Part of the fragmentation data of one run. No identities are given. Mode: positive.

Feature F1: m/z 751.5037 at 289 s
387.249 100
389.192 81
327.229 48
389.251 23
388.252 23
328.232 11
382.269 10
390.194 10
391.200 10
437.194 10
403.243 10
371.177 9
392.244 8
749.440 8
355.185 8
386.687 8
372.188 8
381.257 8

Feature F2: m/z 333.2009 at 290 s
333.203 100
331.185 14
155.088 7
129.074 7
147.043 6
331.126 6
207.119 6
315.229 5
169.102 5
177.094 5
195.153 5
317.213 4
194.101 4
143.084 4
190.121 4
204.145 4
128.068 4
151.116 4

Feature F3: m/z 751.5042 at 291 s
387.249 100
327.230 47
388.255 24
381.260 15
437.194 15
393.264 14
355.186 13
393.198 13
328.230 13
393.159 13
385.196 12
403.240 11
349.160 10
397.216 10
749.441 10
385.240 9
438.207 9
394.269 9

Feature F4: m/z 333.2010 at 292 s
333.203 100
313.182 3
331.184 3
203.150 3
315.196 3
201.126 2
295.251 2
297.180 2
93.068 2
118.967 2
244.182 2
144.097 2
163.064 2
230.177 2
215.118 2
301.232 2
147.040 2
159.112 2

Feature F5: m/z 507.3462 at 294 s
315.194 100
143.071 75
169.088 61
283.167 51
109.064 44
101.058 39
316.196 34
347.218 34
195.102 33
137.096 33
135.081 29
131.082 24
205.122 22
257.150 22
209.131 21
121.063 21
281.175 20
144.075 19

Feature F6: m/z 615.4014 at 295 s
615.407 100
613.393 60
455.297 32
441.285 14
387.247 12
473.303 9
137.093 7
442.283 7
170.102 7
517.359 7
363.233 7
595.378 7
612.427 6
251.123 6
381.257 6
334.206 6
411.725 6
456.293 6

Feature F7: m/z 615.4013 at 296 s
615.406 100
613.391 45
455.300 25
612.369 14
456.301 13
241.198 12
473.298 11
201.163 11
269.224 11
199.146 11
123.120 10
287.250 10
255.170 10
249.117 10
251.158 10
555.455 9
129.069 9
613.267 9

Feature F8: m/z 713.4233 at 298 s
367.179 100
653.406 72
349.169 43
267.090 32
654.412 30
403.247 25
333.202 25
283.086 23
249.080 22
655.405 18
405.262 17
406.261 17
368.182 14
385.190 13
409.186 13
350.170 13
265.073 12
301.095 11

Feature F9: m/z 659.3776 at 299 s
659.382 100
657.417 40
367.178 30
333.203 24
625.391 21
424.095 20
349.168 20
656.437 17
283.085 16
249.076 15
350.168 12
349.268 12
235.063 11
267.092 11
265.078 10
268.096 10
253.073 10
353.185 10

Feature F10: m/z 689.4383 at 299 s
689.441 100
322.234 44
333.198 34
671.436 24
379.246 21
597.395 21
334.208 20
323.242 17
527.349 16
129.055 16
329.172 15
195.136 14
581.407 14
501.316 13
127.071 13
377.236 13
533.335 13
629.423 13

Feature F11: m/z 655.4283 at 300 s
655.435 100
625.394 27
333.202 21
331.160 18
424.094 17
289.175 16
271.085 16
267.092 15
499.328 15
441.278 14
626.399 12
253.072 12
283.082 11
345.209 11
593.368 11
349.166 11
290.213 10
513.339 10

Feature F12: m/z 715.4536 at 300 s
715.460 100
713.474 16
557.370 8
405.263 7
367.172 5
683.431 5
371.177 4
387.210 4
413.155 4
267.087 4
334.200 4
186.152 3
333.205 3
359.233 3
406.265 3
417.222 3
713.408 3
377.237 3

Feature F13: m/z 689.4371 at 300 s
689.444 100
129.053 45
671.433 29
137.095 26
322.233 23
581.398 20
333.204 19
469.295 17
163.111 16
657.419 16
265.142 16
598.400 16
687.429 16
470.299 15
672.434 15
501.325 13
497.340 13
175.114 12

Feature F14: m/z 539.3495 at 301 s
539.355 100
383.239 12
405.162 10
397.258 10
461.307 9
524.258 9
335.228 8
181.104 8
536.319 8
232.139 8
198.076 8
169.097 7
297.145 7
384.246 6
284.156 6
483.192 5
333.201 5
211.155 5

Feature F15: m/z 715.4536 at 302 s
715.458 100
713.479 31
371.182 23
557.364 16
683.435 12
558.382 8
333.202 7
525.335 7
403.245 6
387.141 6
543.346 5
671.469 5
513.346 5
381.250 4
263.127 4
357.209 4
527.353 4
611.346 4

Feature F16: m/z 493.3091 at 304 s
493.313 100
491.292 20
368.260 12
143.089 11
170.038 9
490.298 9
390.651 8
203.158 8
454.224 8
458.799 8
185.008 7
181.101 7
137.060 7
169.127 6
253.139 6
135.083 5
244.163 5
417.275 5

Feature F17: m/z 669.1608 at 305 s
669.168 100
666.454 64
452.127 36
667.460 19
605.376 17
453.133 13
357.199 13
454.128 12
513.338 10
371.184 9
613.121 9
637.392 8
484.318 8
611.136 8
666.332 7
358.207 7
617.425 7
531.340 7

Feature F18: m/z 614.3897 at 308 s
614.392 100
455.294 37
244.132 34
397.261 15
442.275 15
473.300 14
481.304 14
441.281 13
371.215 12
612.386 12
329.240 12
267.172 11
611.416 11
305.207 11
452.315 10
423.282 10
140.067 10
276.195 10

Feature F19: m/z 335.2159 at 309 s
335.220 100
333.202 22
319.266 16
119.084 16
299.203 15
171.118 11
219.180 10
105.071 10
149.128 10
151.079 10
315.193 9
131.088 9
187.146 9
223.171 9
147.114 8
317.147 8
153.091 7
241.099 7

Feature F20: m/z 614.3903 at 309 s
614.393 100
455.300 85
441.282 52
111.078 52
420.283 50
473.299 49
596.388 45
525.339 42
481.307 39
156.088 37
137.096 36
300.248 35
456.295 34
244.133 32
249.161 32
147.119 31
163.113 30
411.229 30

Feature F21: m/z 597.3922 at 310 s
597.396 100
441.282 29
383.241 8
442.286 7
455.296 6
425.286 3
384.239 3
443.283 2
565.368 2
595.382 2
149.097 2
457.317 2
182.025 2
200.036 2
267.161 2
368.248 2
193.119 2
282.242 2

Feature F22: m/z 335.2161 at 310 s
335.218 100
333.200 16
319.264 8
153.091 6
215.139 6
223.167 6
180.091 5
91.053 5
175.145 5
95.086 5
162.045 4
317.213 4
231.134 4
145.102 4
171.114 4
255.091 4
291.196 4
325.698 4

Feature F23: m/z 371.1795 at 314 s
371.183 100
99.050 11
268.262 11
105.070 11
312.128 8
329.702 8
153.092 8
159.008 8
306.194 8
369.169 7
275.230 7
215.180 7
107.087 6
157.099 6
121.064 6
229.126 6
107.046 6
203.022 6

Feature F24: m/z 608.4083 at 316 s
608.412 100
578.401 14
576.384 6
579.404 6
577.393 3
137.097 3
548.393 3
441.284 3
546.383 3
191.104 2
381.258 2
274.180 2
322.238 2
540.353 2
347.156 2
507.311 2
254.168 2
111.076 1

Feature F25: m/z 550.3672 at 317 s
550.371 100
520.352 13
137.096 8
394.272 8
426.298 7
168.098 5
145.101 5
362.247 5
111.079 5
518.344 5
274.180 5
458.325 5
265.194 5
322.230 4
197.128 4
395.278 4
317.228 4
147.080 4

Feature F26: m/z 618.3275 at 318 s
322.234 100
618.333 74
261.104 19
323.235 12
267.168 11
363.186 11
615.391 10
317.132 10
334.160 9
590.324 8
278.130 8
364.187 8
137.095 8
356.160 8
285.178 7
268.172 7
279.125 7
419.215 6

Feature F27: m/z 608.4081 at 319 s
608.413 100
578.403 7
579.402 6
576.383 6
282.238 5
157.100 3
192.137 2
592.342 2
580.422 2
137.094 2
577.385 2
221.149 2
322.236 2
261.143 2
300.254 2
159.126 2
606.351 2
427.299 2

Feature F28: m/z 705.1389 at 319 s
705.143 100
452.128 65
669.166 38
454.123 22
703.366 22
453.130 18
611.126 17
671.168 13
240.029 12
670.178 10
612.131 7
416.149 7
581.115 7
305.207 6
643.427 6
583.108 6
407.238 6
405.262 6

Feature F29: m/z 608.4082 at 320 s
608.413 100
578.401 8
576.385 7
577.384 4
579.407 4
322.232 3
548.396 3
247.168 3
525.345 2
161.863 2
305.109 2
509.345 2
507.328 2
392.303 2
468.111 2
241.133 2
311.026 2
213.180 2

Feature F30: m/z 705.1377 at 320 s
705.144 100
452.125 78
703.370 34
454.121 30
669.165 30
611.127 23
671.168 21
670.167 16
703.449 16
453.125 14
322.234 13
581.109 13
240.028 12
583.104 11
246.122 10
366.150 9
584.113 8
357.202 7

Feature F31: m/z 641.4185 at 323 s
641.424 100
639.404 9
609.398 6
200.036 4
483.293 4
182.030 4
452.258 3
611.397 2
610.391 2
639.127 2
254.143 2
497.357 2
182.109 2
282.194 2
637.396 2
129.054 2
204.108 2
405.134 2

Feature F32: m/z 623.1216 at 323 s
623.124 100
424.096 45
426.097 29
390.138 25
222.017 21
322.237 20
380.102 18
427.109 13
425.105 11
235.152 10
113.058 10
428.289 10
589.163 9
165.093 9
421.269 9
263.127 8
381.112 8
265.141 7

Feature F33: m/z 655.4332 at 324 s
655.439 100
499.327 10
513.338 4
514.342 4
500.327 4
623.129 4
441.283 3
424.097 2
359.214 2
393.229 2
143.085 2
442.291 2
637.431 2
455.293 2
652.453 2
325.171 2
216.149 2
137.096 2

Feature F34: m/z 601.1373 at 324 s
200.037 100
601.143 85
182.026 76
426.298 23
597.391 21
164.016 19
402.110 17
201.039 16
404.116 15
394.273 15
599.367 13
458.326 13
137.095 12
284.199 12
183.029 12
362.243 11
279.207 10
491.350 10

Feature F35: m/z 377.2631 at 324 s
377.267 100
359.265 28
359.259 20
145.097 12
375.245 10
358.246 8
360.164 8
252.035 8
311.197 8
201.060 8
332.206 8
199.121 7
314.688 7
205.059 7
185.132 7
360.259 6
315.191 5
107.064 5

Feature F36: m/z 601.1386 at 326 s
182.027 100
200.037 66
601.141 53
598.410 15
121.100 14
265.198 13
195.137 13
201.040 13
458.329 13
137.094 12
382.295 11
598.360 11
164.016 10
490.358 10
426.305 10
147.077 10
554.399 9
192.139 9

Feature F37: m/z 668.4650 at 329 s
668.469 100
666.453 40
592.353 11
513.343 5
560.322 4
583.390 4
496.266 4
608.412 4
665.426 4
609.418 4
531.347 4
634.426 3
149.094 3
636.445 3
638.452 3
395.281 3
666.363 3
593.349 3

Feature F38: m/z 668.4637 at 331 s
668.469 100
666.455 60
513.345 22
592.356 11
653.415 9
636.442 8
608.412 7
455.298 7
531.355 7
199.144 7
499.331 6
137.095 6
638.438 6
637.450 5
65.011 5
474.371 5
593.357 5
218.148 5

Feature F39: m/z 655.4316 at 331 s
655.439 100
513.350 13
499.324 12
623.126 12
623.411 8
135.119 7
441.282 6
424.098 6
500.328 6
608.394 6
289.179 5
275.999 5
629.229 5
298.209 4
209.119 4
653.427 4
560.330 3
652.391 3

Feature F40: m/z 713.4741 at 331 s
713.477 100
665.475 10
451.175 9
500.334 9
280.080 8
556.206 8
557.377 8
711.344 7
671.416 6
111.074 6
686.439 6
499.323 6
666.459 6
623.408 5

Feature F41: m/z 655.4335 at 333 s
655.437 100
499.320 17
513.337 8
424.092 8
441.276 8
500.327 5
483.328 5
653.423 4
275.983 4
625.412 4
383.242 4
623.124 3
469.318 3
483.270 3
132.090 3
253.132 3
514.345 3
481.312 2

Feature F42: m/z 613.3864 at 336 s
455.297 100
441.284 84
613.391 54
595.380 46
456.301 34
473.309 29
442.285 21
397.254 18
596.386 17
411.272 13
525.344 12
381.259 12
111.081 10
398.262 9
597.385 9
109.065 8
474.311 8
365.246 8

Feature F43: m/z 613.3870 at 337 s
455.298 100
441.282 55
613.389 47
473.307 37
595.383 36
456.301 33
442.282 19
397.255 18
596.384 16
381.262 13
425.284 12
367.241 10
383.236 9
137.096 9
474.308 9
131.083 8
241.156 8
610.416 7

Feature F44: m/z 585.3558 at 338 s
585.360 100
583.416 19
583.384 12
501.300 12
277.145 12
513.895 10
302.108 10
172.066 9
342.706 8
430.234 8
526.300 8
407.174 8
210.143 6
359.158 6
153.087 6
582.375 5

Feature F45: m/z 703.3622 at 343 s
703.368 100
366.142 15
632.329 13
295.106 5
438.201 5
633.331 5
382.139 5
137.098 4
489.273 4
367.162 4
153.128 3
424.182 3
673.508 3
250.177 3
512.373 3
209.086 3
631.316 3
225.163 2

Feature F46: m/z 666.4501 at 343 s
666.455 100
634.435 8
636.442 6
637.448 3
478.325 2
429.096 2
531.352 2
664.097 2
427.096 2
428.094 2
663.100 2
574.417 2
513.339 1
553.376 1
565.428 1
606.436 1
153.071 1
423.025 1

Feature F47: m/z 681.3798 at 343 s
681.385 100
220.168 29
266.171 16
187.108 14
495.282 11
221.170 9
653.378 9
248.163 8
238.180 8
327.170 8
467.291 7
468.294 7
654.386 6
348.218 6
289.155 5
324.655 5
169.099 5
513.293 5

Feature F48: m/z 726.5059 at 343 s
726.512 100
724.492 12
557.370 4
571.385 4
682.425 2
613.384 2
340.926 2
254.148 2
724.421 2
695.464 2
694.482 2
497.350 2
402.271 2
639.412 1
696.499 1
641.421 1
650.423 1
589.381 1

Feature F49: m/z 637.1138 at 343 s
182.027 100
200.037 93
637.120 84
164.017 21
183.030 17
402.106 12
425.134 7
218.044 7
196.138 7
439.216 7
361.241 6
434.784 6
132.080 6
201.038 6
127.080 6
360.675 6
121.100 5
136.019 5

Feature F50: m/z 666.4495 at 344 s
666.456 100
636.441 9
634.428 7
663.100 5
426.094 5
637.454 4
635.427 4
664.105 2
229.157 2
163.111 2
427.089 2
224.022 2
625.125 2
428.092 2
322.216 2
638.456 2
531.343 2
217.165 1

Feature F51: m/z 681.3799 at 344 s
681.385 100
220.169 46
248.164 22
266.172 16
187.107 14
172.111 9
221.173 9
348.211 8
327.171 8
238.178 7
467.292 7
610.346 6
289.157 6
654.398 6
653.395 6
366.224 5
121.102 5
249.167 5

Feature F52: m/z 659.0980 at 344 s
659.101 100
424.095 59
623.123 43
426.093 35
222.021 18
625.120 17
624.128 15
626.115 12
425.098 11
581.131 11
380.107 9
553.084 7
579.135 7
427.095 6
452.313 5
382.098 5
582.121 4
381.102 4

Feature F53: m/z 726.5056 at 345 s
726.511 100
724.495 23
692.478 4
650.397 4
693.034 4
577.208 4
331.235 4
522.757 4
557.370 3
711.434 3
696.473 3
696.510 3
667.440 3
572.384 2
513.341 2

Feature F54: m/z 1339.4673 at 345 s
661.098 100
659.104 97
703.368 53
660.103 40
662.099 38
663.101 36
623.129 33
704.369 20
625.127 15
664.099 13
682.392 10
637.114 9
665.096 7
1339.478 6
660.974 5
666.096 5
705.386 5

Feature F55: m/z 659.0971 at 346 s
424.095 100
659.105 63
623.127 58
222.019 36
625.126 21
624.129 21
426.091 20
425.099 19
380.105 17
553.087 11
427.094 11
626.120 9
579.135 8
382.105 6
137.092 4
580.139 4
223.021 4
581.131 4

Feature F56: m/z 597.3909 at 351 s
597.395 100
595.384 18
595.277 6
251.111 5
255.963 5
440.668 5
390.851 5
137.096 5
166.124 5
434.668 5
513.148 5
594.911 5
248.111 5
259.155 5
119.086 4
191.105 4
181.100 4
446.217 4

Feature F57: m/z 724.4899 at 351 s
724.498 100
681.444 13
211.135 11
164.110 10
471.308 9
437.293 9
669.442 8
692.465 8
513.343 7
623.426 7
711.440 7
497.365 6
693.476 6
694.496 5

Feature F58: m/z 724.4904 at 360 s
724.495 100
694.485 11
692.469 7
695.488 6
696.486 3
693.479 3
571.380 3
623.405 2
459.962 2
655.442 2
624.406 2
662.466 2
216.105 2
500.654 2
159.121 1
137.094 1
721.448 1
446.311 1

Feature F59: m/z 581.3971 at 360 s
581.403 100
510.704 4
461.764 3
543.067 3
552.393 2
551.389 2
341.124 2

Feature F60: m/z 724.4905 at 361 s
724.495 100
694.483 10
692.472 4
695.486 3
623.415 2
696.489 2
693.470 2
413.103 2
622.927 2
656.437 2
321.064 2
708.510 1
541.375 1
624.411 1
439.286 1
389.156 1
662.466 1
697.485 1

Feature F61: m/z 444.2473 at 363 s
426.239 100
428.238 50
427.248 31
271.109 28
211.088 20
157.040 19
191.063 15
129.045 14
190.069 14
429.240 14
119.088 13
175.111 13
210.189 13
139.109 12
189.070 12
273.107 11
217.061 10
156.138 10

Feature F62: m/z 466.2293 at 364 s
466.233 100
234.147 24
235.145 9
236.149 3
203.118 3
448.231 3
102.097 3
266.019 3
289.179 3
230.059 3
105.070 3
444.689 3
225.120 2
251.190 2
213.162 2
234.113 2
464.206 2
299.187 2

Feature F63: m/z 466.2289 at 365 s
466.234 100
234.146 23
464.245 4
95.053 3
445.436 3
277.121 3
332.188 3
314.060 3
463.246 2
235.149 2

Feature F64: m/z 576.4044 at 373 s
367.256 100
576.407 74
399.289 54
495.360 53
559.371 44
260.122 41
164.036 36
462.050 34
199.155 33
510.812 33
258.199 32
247.190 32
510.735 32
171.118 29
223.156 29
299.190 29
275.206 27
307.224 27

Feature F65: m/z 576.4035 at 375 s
576.397 100
367.264 92
247.169 91
307.245 60
105.068 55
134.096 55
297.216 50
559.376 47
400.225 40
111.083 40
187.155 39
399.289 39
418.131 39
151.109 38
220.079 36
279.201 36
299.189 36
165.129 34

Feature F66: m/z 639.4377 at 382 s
639.442 100
623.260 8
581.398 7
130.086 7
182.037 6
604.259 4
607.383 4
611.470 3
583.381 3

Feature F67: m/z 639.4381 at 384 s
639.442 100
636.421 7
282.168 5
91.055 4
248.100 4
637.420 4
587.277 4
149.116 4
565.741 4
581.393 4
582.397 3
552.038 3
583.360 3

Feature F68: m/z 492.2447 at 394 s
492.249 100
352.166 7
186.089 6
376.986 6
354.156 6
289.196 6
262.173 5
283.212 5
386.710 5
473.522 5
111.083 5
220.120 5
437.174 4
243.124 4
472.336 3

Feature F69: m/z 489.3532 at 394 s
471.337 100
233.187 52
165.095 45
359.215 45
283.157 39
428.154 39
144.069 34
332.152 34
121.068 31
487.322 30
352.164 23
442.192 23

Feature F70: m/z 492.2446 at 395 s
492.249 100
352.161 7
262.178 7
399.020 5
336.804 5
142.063 5
342.794 5
421.223 5
108.093 5
105.070 5
155.068 4
361.238 4
381.178 4
354.163 4

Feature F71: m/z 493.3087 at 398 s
493.312 100
155.064 6
491.333 5
171.064 4
189.125 4
251.174 4
369.031 4
448.686 4
183.109 4
111.040 4
454.154 4
381.178 4
453.292 3
249.164 3
207.034 3
143.065 3
352.176 3
287.145 3

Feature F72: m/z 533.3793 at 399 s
515.358 100
328.695 29
516.352 29
524.162 29
124.060 29
229.131 28
489.177 28
182.074 26
121.064 22
403.230 22
531.351 21
133.087 20

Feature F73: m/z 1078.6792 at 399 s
1078.684 100
582.410 5
695.811 5
872.087 4
570.000 4
903.888 4
581.404 4
1057.736 3
547.813 3
396.264 3
661.364 3

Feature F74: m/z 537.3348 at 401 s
537.339 100
215.096 6
425.222 6
345.221 6
465.252 5
156.073 4

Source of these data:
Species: Cyanobacteria
Mass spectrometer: maXis
Preparation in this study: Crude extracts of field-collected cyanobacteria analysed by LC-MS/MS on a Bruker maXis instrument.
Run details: method: maXis LC-MS/MS; material: field-collected marine cyanobacteria crude extract
Dataset: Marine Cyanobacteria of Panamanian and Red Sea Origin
